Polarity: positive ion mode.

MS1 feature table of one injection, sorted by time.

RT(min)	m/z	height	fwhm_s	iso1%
15.69	494.470	3.4e1	4	-
15.69	563.526	3.3e1	2	-
15.69	714.706	2.0e1	6	-
15.69	124.963	1.4e1	6	-
15.69	707.715	1.4e1	8	-
15.69	730.556	1.2e1	5	-
15.69	567.575	3.8e1	3	-
15.69	145.952	3.6e1	4	-
15.69	702.701	2.8e1	7	-
15.69	681.697	2.2e1	5	-
15.69	340.365	1.4e1	3	-
15.69	101.965	1.0e1	3	-
15.70	632.614	5.2e1	22	-
15.70	549.524	2.8e1	7	-
15.70	484.398	2.5e1	5	-
15.70	114.020	1.6e1	5	-
15.70	170.098	1.4e1	6	-
15.70	483.476	1.1e1	3	-
15.71	688.676	2.8e1	13	-
15.71	541.205	1.8e1	9	-
15.71	657.630	1.4e1	6	-
15.71	464.430	1.0e1	6	-
15.71	744.718	1.0e1	4	-
15.71	364.344	8.1e0	5	-
15.72	644.621	4.5e1	9	-
15.72	512.515	3.8e1	3	-
15.72	284.912	3.1e1	9	-
15.72	598.613	2.8e1	4	-
15.72	637.649	2.4e1	7	-
15.72	559.488	1.8e1	4	-
15.72	113.970	1.1e1	4	-
15.73	574.535	4.8e1	12	-
15.73	145.958	3.5e1	7	-
15.73	631.614	3.1e1	3	-
15.73	656.607	3.0e1	6	-
15.73	666.690	2.9e1	4	-
15.73	658.634	2.7e1	7	-
15.73	453.792	2.7e1	3	-
15.73	706.714	2.6e1	6	-
15.73	763.446	2.1e1	3	-
15.74	678.684	3.5e1	7	-
15.74	146.984	3.0e1	3	-
15.74	621.615	2.3e1	5	-
15.74	165.990	2.3e1	7	-
15.74	693.728	1.8e1	4	-
15.74	481.457	1.4e1	4	-
15.74	102.090	1.0e1	4	-
15.75	646.621	4.4e1	3	-
15.75	650.672	4.2e1	5	-
15.75	520.486	3.9e1	12	-
15.75	637.641	3.8e1	5	-
15.75	674.651	3.3e1	5	-
15.75	601.556	3.0e1	6	-
15.75	617.591	2.3e1	4	-
15.75	692.707	2.1e1	10	-
15.75	114.013	1.5e1	5	-
15.75	577.557	4.5e1	4	-
15.75	579.575	4.5e1	11	-
15.75	567.572	3.8e1	5	-
15.75	244.892	1.1e1	3	-
15.76	551.532	4.2e1	9	-
15.76	507.270	3.8e1	6	-
15.76	136.025	1.6e1	5	-
15.76	495.474	1.4e1	13	-
15.76	585.508	1.3e1	5	-
15.77	624.646	4.2e1	4	-
15.77	565.549	3.9e1	4	-
15.77	605.588	3.2e1	9	-
15.77	680.693	3.0e1	6	-
15.77	598.628	2.6e1	4	-
15.77	517.439	1.2e1	5	-
15.78	546.512	3.9e1	7	-
15.78	223.988	3.8e1	6	-
15.78	561.527	3.0e1	4	-
15.78	145.955	3.0e1	7	-
15.78	518.474	2.6e1	3	-
15.78	544.486	2.0e1	4	-
15.78	102.127	1.2e1	10	-
15.78	336.310	9.1e0	6	-
15.78	113.964	7.3e0	7	-
15.78	156.993	6.8e0	4	-
15.79	628.575	3.3e1	6	-
15.79	539.533	3.2e1	8	-
15.79	617.581	3.0e1	8	-
15.79	633.616	2.9e1	9	-
15.79	103.959	2.1e1	5	-
15.79	639.654	2.0e1	5	-
15.79	535.496	1.9e1	4	-
15.79	927.233	1.8e1	3	-
15.79	470.479	1.7e1	4	-
15.80	632.602	5.3e1	6	-
15.80	570.603	2.3e1	7	-
15.80	611.639	2.3e1	6	-
15.80	445.315	1.9e1	4	-
15.80	138.977	1.6e1	4	-
15.80	712.658	1.6e1	3	-
15.80	602.561	5.2e1	8	-
15.80	648.646	4.9e1	3	-
15.80	688.679	2.5e1	4	-
15.80	494.478	2.5e1	7	-
15.80	493.445	1.9e1	9	-
15.81	674.672	3.3e1	4	-
15.81	532.489	3.3e1	6	-
15.81	354.198	1.8e1	5	-
15.81	512.416	1.0e1	4	-
15.82	506.469	2.7e1	9	-
15.82	102.085	1.4e1	5	-
15.82	575.392	1.2e1	9	-
15.82	442.436	1.0e1	3	-
15.83	581.577	4.1e1	7	-
15.83	512.511	4.1e1	3	-
15.83	496.492	3.4e1	5	-
15.83	484.481	2.9e1	8	-
15.83	396.234	2.4e1	3	-
15.83	659.636	2.0e1	7	-
15.83	138.981	2.0e1	4	-
15.84	650.663	5.2e1	6	-
15.84	616.578	4.8e1	5	-
15.84	591.567	3.9e1	9	-
15.84	453.790	2.2e1	6	-
15.84	114.016	1.9e1	12	-
15.84	391.293	9.1e0	4	-
15.85	140.994	5.2e1	6	-
15.85	631.592	3.1e1	9	-
15.85	675.666	2.4e1	3	-
15.85	689.685	1.5e1	6	-
15.86	664.672	4.7e1	7	-
15.86	638.659	4.0e1	8	-
15.86	658.628	3.4e1	5	-
15.86	586.534	3.1e1	6	-
15.86	535.505	2.6e1	4	-
15.86	101.010	2.3e1	3	-
15.86	573.514	2.1e1	2	-
15.86	533.489	1.9e1	6	-
15.86	927.251	1.6e1	2	-
15.86	610.623	4.7e1	7	-
15.86	607.598	3.8e1	10	-
15.86	512.520	3.7e1	6	-
15.86	313.264	3.4e1	6	-
15.86	525.525	3.1e1	8	-
15.86	670.634	2.9e1	3	-
15.86	584.503	2.1e1	5	-
15.86	521.472	1.7e1	5	-
15.86	571.484	1.6e1	4	-
15.86	472.489	1.2e1	2	-
15.87	660.638	5.3e1	13	-
15.87	596.613	5.3e1	5	-
15.87	508.489	4.6e1	5	-
15.87	686.658	2.8e1	6	-
15.87	587.521	2.3e1	11	-
15.88	628.583	4.1e1	12	-
15.88	619.588	3.9e1	6	-
15.88	692.680	2.8e1	4	-
15.88	556.583	2.7e1	6	-
15.88	570.578	2.5e1	5	-
15.88	521.488	2.5e1	10	-
15.88	105.959	1.6e1	6	-
15.89	245.885	3.1e1	3	-
15.89	700.677	2.2e1	6	-
15.90	621.606	3.4e1	5	-
15.90	165.990	2.4e1	7	-
15.90	102.129	1.6e1	6	-
15.91	616.582	5.2e1	14	-
15.91	522.498	4.4e1	7	-
15.91	551.535	3.8e1	8	-
15.91	182.190	3.3e1	5	-
15.91	527.542	2.4e1	4	-
15.91	696.657	1.8e1	3	-
15.91	708.720	1.7e1	5	-
15.91	466.421	1.5e1	8	-
15.91	553.551	4.0e1	11	-
15.92	574.534	4.7e1	18	-
15.92	595.604	3.8e1	6	-
15.92	589.543	3.7e1	9	-
15.92	115.967	2.7e1	7	-
15.92	511.507	2.7e1	9	-
15.92	728.684	2.6e1	5	-
15.92	677.652	2.3e1	5	-
15.92	407.336	2.2e1	4	-
15.92	716.703	2.1e1	4	-
15.92	514.536	1.7e1	5	-
15.93	602.570	5.3e1	8	-
15.93	600.546	4.0e1	4	-
15.93	520.495	3.5e1	9	-
15.93	702.692	3.3e1	6	-
15.93	523.492	3.0e1	4	-
15.93	704.716	2.6e1	3	-
15.93	443.338	2.0e1	7	-
15.93	712.665	1.9e1	3	-
15.93	559.499	1.8e1	3	-
15.93	500.508	1.5e1	6	-
15.94	548.527	4.9e1	7	-
15.94	614.576	4.7e1	7	-
15.94	678.692	4.1e1	9	-
15.94	273.168	1.4e1	9	-
15.95	565.547	5.1e1	12	-
15.95	593.575	3.9e1	4	-
15.95	640.570	1.9e1	4	-
15.95	445.310	1.7e1	5	-
15.95	286.906	9.1e0	4	-
